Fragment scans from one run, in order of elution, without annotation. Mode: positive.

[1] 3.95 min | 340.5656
      m/z       I %
 107.9689        19
 160.0427        21
 174.0924        19
 210.8811        21
 217.0666       100
 222.8998        22
 229.9430        20
 243.9293        23
 282.8988        24
 314.2083        20

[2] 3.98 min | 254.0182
      m/z       I %
 157.1031        17
 206.0474        35
 207.0520        18
 209.9769        28
 223.9814        18
 238.0049        28
 245.0008        17
 246.0049        33
 252.0107        34
 254.0173       100

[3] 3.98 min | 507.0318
      m/z       I %
 140.0847        11
 157.1356        10
 194.9351        11
 229.0357        10
 301.1393        10
 383.0714        16
 447.3886        14
 464.2543        11
 505.0350        22
 507.0283       100

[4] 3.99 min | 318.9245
      m/z       I %
 110.9756        10
 115.0535        10
 130.0621        10
 142.0626        11
 210.9910        11
 220.9825        50
 222.9811       100
 300.9148        10
 301.8950        25
 303.9003        12

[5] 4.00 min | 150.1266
      m/z       I %
  93.0678         9
 106.0674        11
 118.0667         6
 120.0797        18
 121.0851        14
 134.0961        51
 134.9414         7
 135.1041       100
 136.1085        19
 150.1248        10

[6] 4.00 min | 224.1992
      m/z       I %
  95.0586         9
  99.9712        11
 101.9479        14
 130.9328        10
 138.9986        10
 142.9765         8
 143.1088        13
 146.9361         9
 152.0704         8
 224.1998       100

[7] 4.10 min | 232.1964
      m/z       I %
 138.1249         8
 195.1776        11
 196.1739         9
 205.9540         9
 209.1941       100
 210.1855        17
 217.1994         8
 220.2044         9
 223.1931        26
 224.1963        12

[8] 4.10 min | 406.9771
      m/z       I %
 112.1146        28
 130.1221       100
 140.1084        20
 175.0735        18
 191.0673        17
 249.8623        16
 277.8593        41
 341.9081        17
 404.9835        34
 406.9793        40

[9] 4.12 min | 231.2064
      m/z       I %
 188.1571         5
 209.1967        13
 210.1837         6
 217.1989         6
 220.2046         6
 222.2155         7
 223.1893        13
 224.2008        11
 229.2017         8
 231.2086       100

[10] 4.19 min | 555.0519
      m/z       I %
 115.0193        30
 137.0488        44
 176.0413        22
 229.0209       100
 230.0268        29
 231.0122        20
 260.9998        27
 367.0277        25
 403.0656        30
 552.3868        20

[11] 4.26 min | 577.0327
      m/z       I %
 130.0484        16
 158.0223        16
 174.9837        21
 186.0444        21
 249.9943       100
 250.9993        50
 296.9840        31
 303.0302        22
 379.0498        39
 577.0367        44

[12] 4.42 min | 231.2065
      m/z       I %
 118.0834         8
 119.0118         8
 123.1107         8
 139.0389         9
 149.0577         9
 189.0676        10
 222.2025        18
 224.2013        20
 229.1585        28
 231.2068       100

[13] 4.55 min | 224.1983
      m/z       I %
 101.9517        20
 170.1577        14
 171.0675        14
 175.9961        15
 184.9547        14
 185.0494        15
 200.1854        17
 207.1924        14
 211.0401        16
 224.1987       100

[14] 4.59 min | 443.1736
      m/z       I %
 145.0488        22
 283.0770        23
 304.0896        24
 329.0380        21
 333.8751        21
 349.1534        44
 368.0430        27
 422.1801        24
 441.2209        22
 443.1722       100

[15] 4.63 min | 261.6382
      m/z       I %
 101.0209        69
 113.9884       100
 121.0240        66
 158.9248        52
 167.0810        64
 203.0571        60
 204.0850        63
 231.1464        75
 254.1205        53
 255.1018        56

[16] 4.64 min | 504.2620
      m/z       I %
 125.0949         7
 258.2328         8
 266.8782         5
 269.1915         5
 270.8594         6
 292.1085         5
 354.0893         5
 486.2509         9
 487.2871         7
 504.2643       100

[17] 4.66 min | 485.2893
      m/z       I %
 269.0739        12
 337.2474        20
 338.2526        17
 412.2854       100
 413.2931        27
 430.2959        39
 431.3060        15
 448.3015        12
 455.2259        11
 470.2903        19

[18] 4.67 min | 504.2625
      m/z       I %
 102.0676        10
 109.1012        10
 223.0311        10
 269.0543        10
 343.1977        11
 376.1469        10
 402.0932        12
 437.3832        10
 502.3529        17
 504.2674       100

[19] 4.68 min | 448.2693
      m/z       I %
 112.0877        32
 125.0579        35
 128.0695       100
 129.0724        46
 135.1128        35
 159.1173        40
 192.1030        35
 289.1747        43
 303.1957        35
 369.2082        37

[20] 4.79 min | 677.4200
      m/z       I %
 294.9379        10
 309.1282        12
 339.1829        10
 504.6821        10
 580.3282        11
 586.1364        17
 611.1462        10
 659.1735        12
 660.1956        12
 677.4213       100

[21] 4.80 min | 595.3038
      m/z       I %
 105.0709        17
 129.0722        16
 169.0512        16
 291.1699        17
 349.9923        16
 367.0694        25
 372.0008        18
 413.1542        18
 434.1379        15
 595.3072       100

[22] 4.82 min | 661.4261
      m/z       I %
 158.9672         6
 251.0994         6
 332.1678         7
 368.1075         7
 375.0743         6
 430.9924         6
 488.9133         7
 495.1644         6
 504.0924         6
 661.4313       100

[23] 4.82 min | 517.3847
      m/z       I %
 129.0678        11
 169.1030        10
 186.0799        10
 193.9751        10
 274.0356        10
 311.1436         9
 351.0358         9
 378.2106        14
 515.3735        13
 517.3882       100

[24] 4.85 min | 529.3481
      m/z       I %
 220.9316        17
 229.1233        15
 238.8769        15
 286.0392        16
 303.1530        15
 389.2393        21
 448.3076        17
 483.1787        21
 527.3407        22
 529.3498       100

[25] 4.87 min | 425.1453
      m/z       I %
 170.0590        25
 175.1027         8
 189.9935         9
 224.0369         8
 224.0670       100
 225.0676        11
 242.0791        13
 279.0436         9
 343.8691        11
 416.1822         8

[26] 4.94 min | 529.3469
      m/z       I %
 139.0599        12
 277.1746        14
 285.0660        12
 342.8991        13
 343.2087        12
 361.2341        18
 364.9035        16
 527.2531        13
 527.3348        17
 529.3542       100

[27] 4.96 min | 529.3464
      m/z       I %
 107.9629        10
 138.0518        18
 143.0924        10
 356.2982        10
 361.2312        15
 445.2862        11
 458.0112        10
 527.1569        11
 527.3220        13
 529.3482       100

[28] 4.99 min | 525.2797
      m/z       I %
  53.0779        11
 159.1143        12
 194.1247        12
 201.0511        11
 217.1936        11
 244.0600        12
 343.2121        14
 383.2315        11
 504.3291        11
 525.2816       100

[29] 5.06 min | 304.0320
      m/z       I %
 128.0636        94
 172.0191        61
 175.1156        60
 179.0110        58
 197.1002        65
 215.0519        58
 227.1153        61
 239.1384       100
 257.1589        58
 260.9032        60

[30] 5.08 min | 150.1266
      m/z       I %
  91.0533         5
  93.0726         5
 103.0523         5
 106.0627         5
 107.0731         5
 120.0809        31
 134.0955        58
 135.1038       100
 136.1063        12
 150.1254        11

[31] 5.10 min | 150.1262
      m/z       I %
 107.0714         4
 116.9278         4
 120.0805        16
 121.0855         9
 122.1020         5
 134.0966        74
 135.1038       100
 136.1081        18
 137.9776         4
 150.1254        13

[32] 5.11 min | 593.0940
      m/z       I %
 165.0821         9
 247.0284         8
 301.1776         7
 341.0942        20
 367.0759       100
 368.0830        25
 385.0746         7
 398.9303         7
 447.4037         8
 591.0916        11

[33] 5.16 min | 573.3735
      m/z       I %
 115.0374        33
 171.0754        28
 184.0236        31
 190.0124        27
 253.0058        43
 292.0569        24
 310.0545        29
 346.2421        25
 571.3605        24
 573.3719       100

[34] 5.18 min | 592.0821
      m/z       I %
 146.0884        12
 205.0240        17
 248.0139        29
 279.1593        12
 330.1396        12
 367.0739        54
 368.0592       100
 369.0625        23
 386.0709        17
 431.0213        13

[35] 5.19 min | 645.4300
      m/z       I %
 130.0668        12
 191.1747        13
 350.9278        11
 353.1085        15
 376.8148        12
 459.2173        15
 481.1861        11
 563.7975        11
 588.2856        15
 645.4338       100

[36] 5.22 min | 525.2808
      m/z       I %
 159.0100        13
 173.0808        12
 175.1185        15
 189.0592        12
 369.1396        12
 372.0513        14
 465.2557        20
 466.2595        26
 514.7927        13
 525.2842       100

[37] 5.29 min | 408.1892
      m/z       I %
  96.0918        26
 135.1134        34
 149.1311        29
 150.1328        27
 191.0406        39
 221.0533        44
 242.0509        27
 272.0659       100
 363.0551        34
 381.0680        30

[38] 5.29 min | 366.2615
      m/z       I %
  93.0707        15
  99.0454       100
 132.0947        16
 159.0676        17
 164.9186        13
 179.1443        15
 183.0518        13
 211.1532        15
 291.0954        16
 302.0729        14

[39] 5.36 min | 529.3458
      m/z       I %
 193.0972        10
 341.7091        12
 359.2239        17
 361.2343        11
 371.1375        11
 444.2853        11
 450.6506        11
 513.3476        12
 527.3325        23
 529.3535       100

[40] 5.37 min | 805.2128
      m/z       I %
 157.0597        34
 269.0326        32
 370.0877        30
 423.0816       100
 425.0809        84
 449.0795        26
 465.0987        68
 466.0934        25
 519.1115        40
 555.1228        27

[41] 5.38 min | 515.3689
      m/z       I %
 191.1028        11
 329.2423        22
 345.2410        18
 346.2349        15
 347.2543        16
 425.3010        10
 430.2915         9
 458.3963        17
 513.3523        54
 515.3683       100

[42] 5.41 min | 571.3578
      m/z       I %
 184.0168         5
 268.1015         6
 274.1705         5
 387.2516         7
 389.1919         7
 432.0712         5
 511.3444         5
 512.3271         6
 569.3382         8
 571.3612       100

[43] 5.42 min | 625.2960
      m/z       I %
  95.0606        15
 159.1077        16
 203.1106        16
 325.1250        15
 430.1167        16
 444.2100        16
 505.2948        17
 565.2758       100
 566.2778        46
 583.2756        17

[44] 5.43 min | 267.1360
      m/z       I %
 115.0534        49
 117.0693        29
 128.0630        35
 165.0684        43
 166.0730        27
 167.0859        33
 178.0769       100
 179.0829        51
 191.0855        45
 192.0886        49

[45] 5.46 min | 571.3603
      m/z       I %
 141.0265         7
 209.1167         8
 246.0511         9
 281.7861         7
 293.2388         8
 511.3476        12
 512.3481         8
 513.3607         7
 569.2762         7
 571.3615       100

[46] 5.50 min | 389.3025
      m/z       I %
 107.0844        45
 121.1014        65
 123.1162        35
 125.0952        69
 133.1007        30
 143.1057       100
 147.1122        63
 149.0953        33
 150.1012        30
 189.1682        38

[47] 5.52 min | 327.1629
      m/z       I %
 109.0283        43
 127.0390       100
 145.0498        90
 158.9970        58
 161.0248        40
 200.0447        68
 201.0052        46
 219.0151        47
 261.0276        50
 279.0386        62

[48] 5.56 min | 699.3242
      m/z       I %
 205.1925        21
 229.1985        22
 261.0253        54
 279.0407        26
 307.0316        32
 321.0506        75
 376.1310        27
 421.3531        23
 427.0788       100
 501.2722        24

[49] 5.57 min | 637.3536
      m/z       I %
 135.1103         6
 249.1448         4
 288.9398         4
 362.0985         5
 364.1281         4
 365.1066        87
 366.1064        14
 376.2007         4
 475.2453         5
 637.3566       100

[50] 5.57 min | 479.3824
      m/z       I %
 117.0742        21
 123.0818        20
 158.0784        45
 159.0801        20
 272.9002        23
 282.2436        23
 283.2140        22
 402.3035        23
 420.3113        56
 479.3872       100

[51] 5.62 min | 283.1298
      m/z       I %
 115.0553        44
 116.0629        24
 128.0636        30
 141.0696        49
 152.0624        36
 153.0638        25
 165.0688       100
 167.0842        31
 209.0964        30
 234.9409        38

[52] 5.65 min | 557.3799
      m/z       I %
 161.0894        10
 210.0238        10
 251.1226        32
 251.1717        10
 357.1974        12
 368.9018        10
 389.2624        18
 497.3642        14
 552.7699        11
 557.3777       100

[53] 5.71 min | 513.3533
      m/z       I %
 343.2229        18
 345.2395        33
 346.2438        10
 373.2343         7
 427.2838        10
 429.2997        14
 430.3060         8
 495.3434         7
 511.3420        50
 513.3562       100

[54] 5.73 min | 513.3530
      m/z       I %
 327.2263         8
 343.2249        14
 345.2390        45
 371.2183        10
 373.2327        10
 427.2823        16
 429.2932        11
 430.2975         9
 511.3416        56
 513.3575       100

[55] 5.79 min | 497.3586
      m/z       I %
 185.0414         8
 191.1008        13
 311.2451         8
 329.2420        83
 330.2483        30
 357.2374        13
 413.3026        31
 414.3055        12
 479.3537        13
 497.3608       100

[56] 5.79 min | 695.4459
      m/z       I %
  91.0543        11
 162.0658        14
 191.1772        10
 353.2426        10
 359.2168       100
 360.2214        18
 393.0174        10
 487.2509        10
 579.9493        11
 654.3023        11

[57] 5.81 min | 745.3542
      m/z       I %
 235.1389         9
 292.1759         6
 334.8972         6
 412.1677         7
 424.1732         7
 503.2301         7
 524.8605         6
 661.3312         7
 717.2270         6
 745.3589       100

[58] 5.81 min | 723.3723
      m/z       I %
 185.0399        30
 203.0562        18
 265.9953        15
 445.3465        32
 446.3491        16
 463.3531       100
 464.3542        25
 481.3638        15
 482.3672        17
 483.3807        16

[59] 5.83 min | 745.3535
      m/z       I %
 136.0838        16
 137.1305        23
 142.9401        24
 201.0542        14
 405.2160        17
 446.2011        16
 701.3962        14
 726.2692        14
 743.3542        15
 745.3541       100

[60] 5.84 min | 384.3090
      m/z       I %
  99.0444       100
 121.0262        11
 121.0612        11
 136.9222        11
 142.9412        16
 157.1160        11
 160.9180        11
 184.0927        12
 209.9088        11
 250.9956        11

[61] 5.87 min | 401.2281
      m/z       I %
 151.0710        10
 186.1017        10
 201.1642        11
 225.1583        11
 240.1862        12
 243.0570        10
 333.1514        18
 341.2039        18
 398.2354        11
 401.2303       100

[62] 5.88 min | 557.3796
      m/z       I %
 251.1207        27
 327.2276        12
 329.2420        32
 387.2519        13
 389.2620        23
 471.3129        12
 495.3409        15
 497.3645        12
 555.3674        39
 557.3822       100

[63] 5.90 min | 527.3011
      m/z       I %
 133.1002        23
 137.0607       100
 168.0793        22
 179.0700        21
 189.0879        22
 241.1172        25
 243.1362        26
 255.1385        31
 257.1533        29
 269.1564        30

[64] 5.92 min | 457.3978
      m/z       I %
 112.0771        25
 116.0707        77
 158.0810        26
 159.0839        22
 282.2737        19
 380.3143        41
 381.3202        22
 395.1790        16
 398.3260        53
 457.3981       100

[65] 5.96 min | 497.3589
      m/z       I %
 118.0499         5
 184.0728        12
 191.1040        17
 192.1035         6
 329.2445        91
 330.2479        14
 357.2368        15
 413.3019        23
 414.3105        11
 497.3624       100

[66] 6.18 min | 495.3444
      m/z       I %
 104.1057        22
 116.1051        24
 191.1030        18
 327.2289        44
 328.2304        23
 329.2446        54
 330.2446        19
 355.2244        16
 413.2969        27
 495.3428       100

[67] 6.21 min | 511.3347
      m/z       I %
 239.0645        19
 337.1113        17
 345.2379        19
 371.2143        18
 373.2316        33
 427.2823        36
 429.2967        23
 451.2889        63
 452.2852        34
 511.3338       100

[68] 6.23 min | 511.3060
      m/z       I %
 184.0702        76
 248.1565        46
 282.2104        47
 327.2273        56
 329.1896        44
 329.2493        46
 345.2366       100
 451.2777        64
 494.5406        43
 509.3329        64

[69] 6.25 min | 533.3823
      m/z       I %
 121.0998        45
 123.1173        49
 159.1156        45
 205.1570        59
 245.1873        80
 297.2218        47
 299.2358        47
 351.2695       100
 437.3403        89
 438.3454        88

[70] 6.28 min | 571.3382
      m/z       I %
 205.0979        15
 318.9890        18
 423.2225        15
 486.0391        16
 551.3395        48
 552.3326        26
 553.3387        16
 553.3919        15
 569.3420        40
 571.3450       100

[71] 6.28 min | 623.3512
      m/z       I %
 174.0872        10
 175.0918         9
 427.2362        10
 495.3720        11
 496.3514        12
 521.2372        12
 555.3658       100
 556.3647        43
 557.3801        13
 621.4167        11

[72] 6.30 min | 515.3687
      m/z       I %
 127.1087        37
 173.1306        40
 183.1105        25
 204.9837        19
 218.9388        18
 223.0334        19
 239.0794        19
 345.2392        20
 346.2401        22
 513.3524       100

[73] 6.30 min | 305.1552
      m/z       I %
  98.9759        26
 119.0843        19
 137.0594        37
 149.1273        17
 175.1416        22
 212.1322        17
 237.1217        33
 238.1421        26
 246.1207        25
 305.1558       100

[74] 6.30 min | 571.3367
      m/z       I %
 104.1070        47
 137.0579        34
 184.0730       100
 191.1494        24
 203.0393        24
 252.1911        27
 254.1925        31
 389.2367        24
 568.3156        43
 569.3250        38

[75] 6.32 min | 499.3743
      m/z       I %
 191.1021        10
 209.1141        10
 313.2488        14
 329.2444        35
 347.2525        29
 348.2553         8
 349.2621         8
 481.3654         7
 497.3582        50
 499.3745       100

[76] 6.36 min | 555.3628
      m/z       I %
 145.1015         8
 213.1651         8
 243.9390         7
 362.1553         9
 403.2513        11
 493.3233        12
 495.3377        11
 496.3481        12
 553.3528        73
 555.3647       100

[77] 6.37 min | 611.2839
      m/z       I %
 178.0638        27
 251.1217        13
 515.1764        13
 538.2603        17
 549.2772        96
 550.2817        30
 551.2753        13
 567.2898        17
 609.2718        13
 611.2865       100

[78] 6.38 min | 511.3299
      m/z       I %
 137.1258        61
 165.1207        68
 184.0667        63
 191.1033       100
 201.1698        62
 256.1485        69
 361.2348        72
 452.3006        93
 467.3392        86
 509.3312        95

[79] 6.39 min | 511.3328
      m/z       I %
 104.1109        64
 184.0710        70
 194.1237        50
 195.1278        78
 345.2458        60
 350.1986        48
 380.2544        50
 451.2921        67
 493.3317        62
 509.3316       100

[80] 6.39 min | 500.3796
      m/z       I %
 191.1034        31
 209.1154        61
 313.2511        43
 347.2564        48
 348.2549        27
 414.3091        35
 415.3218        37
 497.3636        97
 498.3646       100
 500.3828       100

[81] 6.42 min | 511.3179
      m/z       I %
 176.1156        90
 184.0790        91
 195.0608        84
 228.9430        87
 303.2125        85
 346.2371        84
 367.1886        97
 379.1795       100
 469.2864        84
 509.3978        90

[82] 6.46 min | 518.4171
      m/z       I %
 104.1068        29
 135.1176        17
 147.1152        16
 187.1489        15
 207.0615        17
 459.2859       100
 460.2941        23
 496.1140        16
 515.3179        21
 516.3203        18

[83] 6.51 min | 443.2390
      m/z       I %
 102.0718        15
 110.0722        14
 281.2187        13
 334.9601        14
 341.1808        19
 359.2502        17
 365.1855        13
 375.1827        14
 384.2149        13
 443.2423       100

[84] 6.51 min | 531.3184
      m/z       I %
 104.1072        19
 217.1649        15
 327.2321        21
 328.2411        18
 355.2366        19
 363.1944        21
 495.3474       100
 496.3512        45
 497.3537        24
 531.3235        22

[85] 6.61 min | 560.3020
      m/z       I %
 143.0865        10
 155.0857        16
 169.1015        10
 211.1471        17
 271.1691        22
 291.1345        36
 293.1508        19
 309.1163       100
 310.1204        18
 327.1273        41

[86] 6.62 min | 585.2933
      m/z       I %
 309.1199         2
 313.1168        12
 314.1178         4
 315.1336       100
 316.1366        22
 317.1407         5

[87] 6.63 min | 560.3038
      m/z       I %
 225.1614        41
 235.1531        18
 271.1689        36
 289.1526        23
 291.1358        48
 293.1521        25
 309.1165       100
 310.1157        52
 327.1236        60
 557.3714        24

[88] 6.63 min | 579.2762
      m/z       I %
 304.9879        14
 309.1161       100
 310.1204        20
 311.1299         8
 313.1176        12
 314.1206         6
 315.1302        12
 327.1261        38
 328.1291        12
 577.2450        20

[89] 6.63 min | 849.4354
      m/z       I %
 307.1017         8
 309.1161       100
 310.1184        36
 311.1190         4
 325.1147         7
 327.1263        34
 328.1294        16
 577.2370        14
 578.2514         7
 579.3054         5

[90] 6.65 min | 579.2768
      m/z       I %
 104.1125        20
 142.9391        17
 293.1535        17
 309.1170       100
 309.2196        18
 310.1197        21
 315.1226        25
 327.1209        34
 522.8844        17
 577.2416        56

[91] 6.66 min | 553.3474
      m/z       I %
 155.0325        20
 327.2245        24
 345.2376        22
 411.2779        23
 412.2936        20
 495.3394        71
 496.3520        26
 532.3930        20
 551.3590       100
 553.3499        84

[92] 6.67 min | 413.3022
      m/z       I %
  97.0660        41
 109.0660       100
 137.0953        27
 147.1176        26
 173.1331        34
 253.1927        30
 254.1938        24
 269.1839        35
 271.2074        70
 311.2311        24

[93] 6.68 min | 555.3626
      m/z       I %
 184.0691        43
 313.1652        22
 327.2310        33
 328.2292        24
 345.2460        35
 411.2877        33
 495.3423        87
 496.3453        38
 553.3459        66
 555.3637       100

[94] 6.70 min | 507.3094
      m/z       I %
 132.0855        84
 166.0887        70
 310.1300        68
 393.2665        62
 458.3228       100
 465.2864        89
 466.3242        62
 489.3097        66
 490.3509        78
 504.2177        64

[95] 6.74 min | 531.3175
      m/z       I %
 104.1023         5
 205.1240         5
 289.0077         6
 327.2268        21
 328.2334         8
 411.2892        13
 470.0795         5
 495.3437       100
 496.3509        27
 529.3544         6

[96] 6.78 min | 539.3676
      m/z       I %
 191.1052        20
 233.1137        12
 311.2343        16
 329.2449        54
 330.2539        12
 371.2574        37
 372.2540        14
 479.3515        47
 480.3580        14
 539.3718       100

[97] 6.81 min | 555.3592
      m/z       I %
 104.1069        14
 119.0880        15
 184.0731        40
 233.0176        16
 253.1227        15
 389.2681        21
 434.8947        14
 532.2612        18
 553.3531        79
 555.3663       100

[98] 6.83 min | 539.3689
      m/z       I %
 127.0390        23
 151.1104        23
 251.1234       100
 355.1803        24
 371.2557        33
 434.3382        24
 434.4917        24
 457.3488        26
 479.3454        71
 480.3492        28

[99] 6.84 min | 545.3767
      m/z       I %
 142.0945        18
 158.9650        18
 251.1210        18
 447.2878        16
 458.3188        16
 485.2732        20
 507.3174        16
 542.3915        40
 543.3959        27
 545.3782       100

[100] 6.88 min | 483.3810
      m/z       I %
 107.0834        50
 109.1004       100
 121.1048        45
 123.1177        42
 135.1156        87
 145.1002        89
 163.1459        57
 187.1505        62
 269.1889        87
 295.2431        44

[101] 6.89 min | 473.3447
      m/z       I %
  93.0729        16
 105.0706        16
 107.0883        19
 133.1000        15
 140.1205        15
 159.1169        25
 161.1387        15
 163.1115        16
 165.1275        27
 473.3477       100

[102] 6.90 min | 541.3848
      m/z       I %
 191.1049        20
 251.1271        62
 252.1290        19
 313.2518        14
 389.2696        24
 479.3510        29
 481.3409        18
 481.3730        15
 539.3697        67
 541.3875       100

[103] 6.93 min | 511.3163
      m/z       I %
 104.1062        18
 122.1099        15
 137.0587        33
 147.1145        13
 157.0982        13
 253.1437        14
 361.2358        13
 391.2675        14
 469.0609        13
 511.3195       100

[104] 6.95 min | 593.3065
      m/z       I %
  91.9682        20
 117.0721        10
 151.0783        10
 200.9524        10
 283.1638        10
 363.2553        11
 386.1789        10
 391.2597        10
 533.3011        13
 593.3092       100

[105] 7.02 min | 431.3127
      m/z       I %
  95.0838        36
 107.0857        35
 121.0661        47
 125.0561        40
 158.9620        37
 173.1294        25
 203.0339        26
 215.1414        39
 251.1802        30
 269.1871       100

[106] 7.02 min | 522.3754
      m/z       I %
 228.1182        22
 385.1764        18
 440.3217        19
 441.3261        25
 457.5165        15
 472.3428        43
 474.3427        15
 504.3640       100
 505.3651        46
 522.3770        37

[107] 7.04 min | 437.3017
      m/z       I %
 107.0487        19
 173.0816        19
 180.0563        22
 231.0522        17
 253.1501        17
 316.1731        17
 355.1830        19
 371.1913        17
 374.1843        23
 437.2982       100

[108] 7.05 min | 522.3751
      m/z       I %
 104.1083        16
 184.0700        27
 236.9521        19
 289.1696        18
 430.3367        24
 440.3229        16
 453.2975        32
 504.3676       100
 505.3782        36
 506.3870        18

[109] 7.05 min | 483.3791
      m/z       I %
 145.0965        12
 187.1509        14
 265.1767        14
 313.1617        12
 341.2386        12
 424.3617        13
 445.2886        13
 481.3035        13
 481.3559        15
 483.3846       100

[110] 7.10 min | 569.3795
      m/z       I %
 121.0983        15
 129.0700        14
 145.0510        17
 158.9596        16
 164.0688        41
 233.1003        14
 297.1809        16
 353.1643        15
 566.3406        32
 569.3809       100

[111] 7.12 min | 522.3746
      m/z       I %
  97.1009        35
 127.0385        31
 140.0674        23
 176.0700        21
 300.9699        24
 464.3527        22
 472.3369        23
 504.3650       100
 505.3733        52
 522.3715        50

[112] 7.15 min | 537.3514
      m/z       I %
 164.0704        11
 194.9330        11
 251.1254        10
 280.1083        11
 393.2811         9
 477.3363        30
 478.3393        24
 479.3455        11
 481.3646        10
 537.3569       100

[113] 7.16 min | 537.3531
      m/z       I %
 165.1287         6
 197.1288         5
 205.1586         9
 327.2274        10
 387.2474         6
 395.3106         6
 477.3344        13
 478.3380        15
 479.3474         8
 537.3549       100

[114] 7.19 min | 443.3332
      m/z       I %
  95.0472        12
 177.1242        16
 225.9894        13
 282.2072        12
 309.1778        12
 329.0923        12
 347.1988        14
 372.6544        12
 377.2287        16
 443.3310       100

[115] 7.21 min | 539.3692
      m/z       I %
 168.9322        15
 245.1525        17
 251.1269        19
 327.2250        18
 401.2750        19
 478.3346        17
 479.3447        16
 480.3435        13
 537.3508        36
 539.3745       100

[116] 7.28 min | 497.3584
      m/z       I %
 226.9507         3
 328.2270         5
 345.2403        58
 346.2428        17
 347.2571         3
 355.2615         7
 356.2602         4
 479.3434         6
 495.3434        14
 497.3621       100

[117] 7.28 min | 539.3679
      m/z       I %
 158.1032        29
 208.9215        32
 231.1348        43
 327.2261       100
 468.1324        29
 477.3369        57
 478.3514        47
 479.3478        36
 483.3823        37
 537.3626        29

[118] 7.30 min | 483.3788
      m/z       I %
 135.1199        10
 158.9625         6
 173.0757         6
 259.0556         6
 259.1709         6
 259.2446         6
 314.2400         7
 397.3104         9
 481.3690        13
 483.3822       100

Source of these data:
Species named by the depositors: Scleractinia
Mass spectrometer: maXis
Preparation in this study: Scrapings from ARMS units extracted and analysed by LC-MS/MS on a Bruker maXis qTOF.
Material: ARMS unit scrapings
Setting: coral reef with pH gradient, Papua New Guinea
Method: maXis qTOF LC-MS
Dataset: Papua New Guinea pH gradient ARMS
Keywords: marine, coral, ARMS
